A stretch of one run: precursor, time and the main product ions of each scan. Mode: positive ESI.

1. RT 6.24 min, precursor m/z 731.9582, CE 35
m/z	Relative
89.060	100
133.086	45
177.113	26
87.044	23
604.301	10
342.113	10
286.240	9
620.320	9
235.962	8
618.204	8

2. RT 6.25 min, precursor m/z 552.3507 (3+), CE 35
m/z	Relative
177.111	100
535.454	90
221.138	80
173.457	69
199.124	53
602.824	30
645.096	29
310.112	28
305.432	28
627.267	28
207.663	27
411.274	27
249.755	25
265.164	24
183.149	24
304.287	24
150.326	22
144.570	21

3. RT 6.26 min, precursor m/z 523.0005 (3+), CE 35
m/z	Relative
173.461	100
133.085	63
177.111	35
221.138	25
243.150	14
615.756	11
357.700	11
787.309	10
835.003	9
780.930	9
602.707	9
217.890	9
191.542	8
299.767	8
159.288	7
162.681	7
195.540	7
152.214	7

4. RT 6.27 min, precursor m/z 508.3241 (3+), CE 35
m/z	Relative
133.085	100
491.429	69
221.137	33
177.111	28
173.461	26
147.362	23
199.124	23
147.372	21
147.353	21
147.334	18
213.726	17
645.879	16
599.392	16
609.164	16
265.163	16
221.639	15
147.344	15
187.065	14

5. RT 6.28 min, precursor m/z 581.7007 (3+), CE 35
m/z	Relative
173.458	100
177.111	50
537.533	21
299.305	20
283.174	19
583.740	17
1126.821	17
1505.908	16
690.646	15
1341.578	15
1536.520	15
437.991	14
542.650	13
175.096	13
265.164	13
568.971	13
292.126	13
300.423	12

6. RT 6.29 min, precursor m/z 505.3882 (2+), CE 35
m/z	Relative
133.085	100
177.111	79
173.460	43
362.220	32
772.609	23
931.053	21
102.067	18
329.434	18
195.211	15
145.853	14
138.489	14
121.045	13
106.704	13
105.757	13
125.983	13
107.220	11
111.195	11
126.927	11

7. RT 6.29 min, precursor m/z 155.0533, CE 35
m/z	Relative
147.358	100
147.348	56
147.377	53
147.367	52
147.338	42
147.386	34
137.548	31
73.714	31
109.674	31
146.983	31
91.345	30

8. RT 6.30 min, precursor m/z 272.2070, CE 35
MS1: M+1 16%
m/z	Relative
272.207	100
114.102	29
72.080	28
98.060	27
114.091	20
213.159	20
100.075	19
70.065	18
74.096	17
99.063	15
143.081	14
86.096	11
263.937	10
122.831	9
94.116	9
196.154	8

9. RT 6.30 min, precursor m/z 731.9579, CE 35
m/z	Relative
89.060	100
133.086	53
177.113	25
87.044	24
131.070	12
199.126	11
87.042	9
135.102	8
186.186	7
323.870	7
363.265	7

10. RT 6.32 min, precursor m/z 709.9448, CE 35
m/z	Relative
89.060	100
133.086	52
177.113	29
87.044	25
496.270	12
283.178	9
655.447	9
636.719	9
677.689	8
231.005	8
177.105	8
97.879	8
316.665	7
203.184	7
164.068	7
232.290	7
181.127	7

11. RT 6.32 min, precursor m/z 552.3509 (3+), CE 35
m/z	Relative
173.460	100
221.137	49
177.111	43
535.457	37
243.150	22
199.124	17
891.678	13
1495.955	12
598.856	12
306.398	11
817.170	11
1187.387	11
290.069	11
814.473	11
314.664	10
302.825	10
309.815	10
170.749	10

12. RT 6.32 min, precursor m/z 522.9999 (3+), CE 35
m/z	Relative
133.085	100
177.111	46
221.138	29
173.457	29
1457.354	18
199.124	18
1262.255	18
339.203	17
535.496	16
299.192	16
189.573	15
266.938	15
496.168	15
441.355	14
173.465	14
145.062	13
243.945	13
274.899	13

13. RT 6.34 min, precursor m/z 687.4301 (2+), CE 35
m/z	Relative
173.461	100
133.085	87
177.111	32
221.137	26
243.150	12
679.417	9
353.217	9
265.164	8
161.743	8
1092.667	8
1100.052	8
229.651	8
733.596	8
909.279	7
397.244	7
226.807	7
148.543	7
230.153	7

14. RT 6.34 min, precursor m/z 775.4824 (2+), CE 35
m/z	Relative
133.085	100
177.111	58
221.138	36
147.359	33
173.457	27
147.349	27
468.136	22
908.246	20
147.367	20
243.151	19
1250.957	19
147.377	19
173.464	18
600.817	18
306.977	18
1028.796	18
270.803	17
316.746	16

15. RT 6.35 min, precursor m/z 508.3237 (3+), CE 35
m/z	Relative
133.085	100
177.111	53
491.429	32
147.353	26
147.361	25
173.458	25
221.138	22
147.371	17
147.345	16
147.380	16
1159.638	15
946.912	15
310.140	14
173.465	14
583.917	13
237.070	13
263.634	13
205.561	12

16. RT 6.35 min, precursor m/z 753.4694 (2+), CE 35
m/z	Relative
173.463	100
133.085	53
177.111	28
528.112	16
131.069	14
523.675	13
633.292	13
1011.664	13
607.908	13
1059.062	12
1011.547	12
253.485	12
406.502	11
403.650	11
217.667	10
207.032	9
160.698	9
138.586	9

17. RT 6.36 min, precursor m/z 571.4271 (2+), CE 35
m/z	Relative
133.085	100
177.112	29
221.138	22
173.457	21
117.091	19
643.942	19
788.176	16
773.234	16
772.449	16
211.721	15
173.465	15
226.661	15
244.020	14
157.402	14
140.253	13
160.336	12
138.552	12
151.061	12

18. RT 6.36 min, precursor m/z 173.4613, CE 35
m/z	Relative
114.091	100
103.871	49
76.078	46
94.958	45

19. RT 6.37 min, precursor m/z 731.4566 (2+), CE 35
m/z	Relative
133.085	100
173.463	76
221.137	33
177.111	24
173.454	15
1093.672	14
722.936	14
1310.821	11
243.151	11
499.993	11
983.357	11
1401.564	11
727.636	10
744.455	10
205.576	10
546.360	10
230.521	10
378.857	9

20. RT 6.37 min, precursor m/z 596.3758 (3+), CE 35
m/z	Relative
177.111	100
221.137	83
579.482	82
147.354	51
243.149	50
173.463	48
147.363	44
199.124	43
147.372	40
784.484	35
147.346	34
1408.710	34
382.508	33
386.943	31
380.074	30
1055.776	30
197.626	30
819.596	29

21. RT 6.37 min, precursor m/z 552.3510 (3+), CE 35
m/z	Relative
173.462	100
177.111	45
535.456	39
221.137	30
199.124	18
1475.118	14
536.937	13
243.150	12
860.821	11
1049.271	11
236.381	10
1613.957	10
530.324	10
295.383	10
514.794	10
842.871	10
506.347	10
380.295	10

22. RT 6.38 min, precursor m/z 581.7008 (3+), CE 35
m/z	Relative
173.463	100
177.111	41
173.454	23
221.138	14
282.278	13
339.165	12
1132.455	12
433.726	12
332.731	10
375.250	10
164.607	10
205.592	8
143.835	8
182.269	8

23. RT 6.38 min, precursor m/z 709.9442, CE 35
m/z	Relative
133.086	100
89.060	100
177.113	35
87.044	20
496.272	16
221.138	15
664.461	14
199.126	10
103.901	9
424.246	9
552.333	8
85.121	8
99.974	8
542.971	8
244.996	8
608.399	8
646.967	8
533.818	7

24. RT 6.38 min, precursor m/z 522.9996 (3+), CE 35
m/z	Relative
133.085	100
177.111	55
221.137	27
173.457	20
251.664	16
265.163	15
775.987	14
878.873	13
971.323	13
861.800	13
737.634	12
1236.478	11
232.624	11
173.464	11
295.691	11
220.454	10
142.294	8
132.282	8

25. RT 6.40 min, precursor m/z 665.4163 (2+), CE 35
m/z	Relative
173.460	100
133.085	78
177.111	34
1322.119	13
1163.608	13
508.567	13
243.150	12
259.028	12
165.503	12
243.281	11
479.394	11
224.461	10
210.428	10
157.307	10
167.364	9
135.239	8
130.644	7

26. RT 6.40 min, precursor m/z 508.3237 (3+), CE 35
m/z	Relative
173.460	100
133.085	91
177.111	52
491.431	37
199.124	17
221.137	16
285.154	15
554.266	12
278.168	12
243.151	12
1384.231	12
751.285	11
177.104	10
147.733	9
147.033	8

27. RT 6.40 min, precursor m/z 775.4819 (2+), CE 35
m/z	Relative
173.457	100
133.085	93
177.111	52
173.466	37
221.137	22
1011.119	15
159.515	14
383.244	14
206.676	13
201.651	13
420.071	13
624.923	12
204.485	11
168.440	11
173.802	10
136.200	9
134.089	9

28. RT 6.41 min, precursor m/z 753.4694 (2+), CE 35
m/z	Relative
173.458	100
133.085	94
177.111	48
221.137	24
686.949	14
1139.370	13
199.124	12
207.594	12
392.171	12
716.195	11
926.233	11
1288.725	11
287.045	11
430.481	11
548.272	11
453.237	10
165.808	10
203.227	9

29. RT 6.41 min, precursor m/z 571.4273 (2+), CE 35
m/z	Relative
133.085	100
177.111	39
147.342	27
147.370	23
147.351	22
147.362	21
173.464	20
984.702	20
292.950	20
221.639	18
117.090	16
203.743	16
327.236	15
275.357	14
173.456	14
147.380	14
218.601	14
147.333	13

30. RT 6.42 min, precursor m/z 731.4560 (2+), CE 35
m/z	Relative
173.462	100
133.085	98
177.111	52
221.138	30
199.124	22
229.651	17
1269.778	16
1005.621	14
1455.954	14
1181.291	14
723.441	11
278.053	11
459.517	10
283.734	10
131.070	8
129.182	8

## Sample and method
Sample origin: Homo sapiens
Instrument: Obitrap ID-X Tribrid
Method: HILIC, positive ESI, metabolomics
Material: tibial bone
Clinical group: deceased body donor
Decomposition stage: Skeletonised
Time: 834 days post-mortem
Dataset: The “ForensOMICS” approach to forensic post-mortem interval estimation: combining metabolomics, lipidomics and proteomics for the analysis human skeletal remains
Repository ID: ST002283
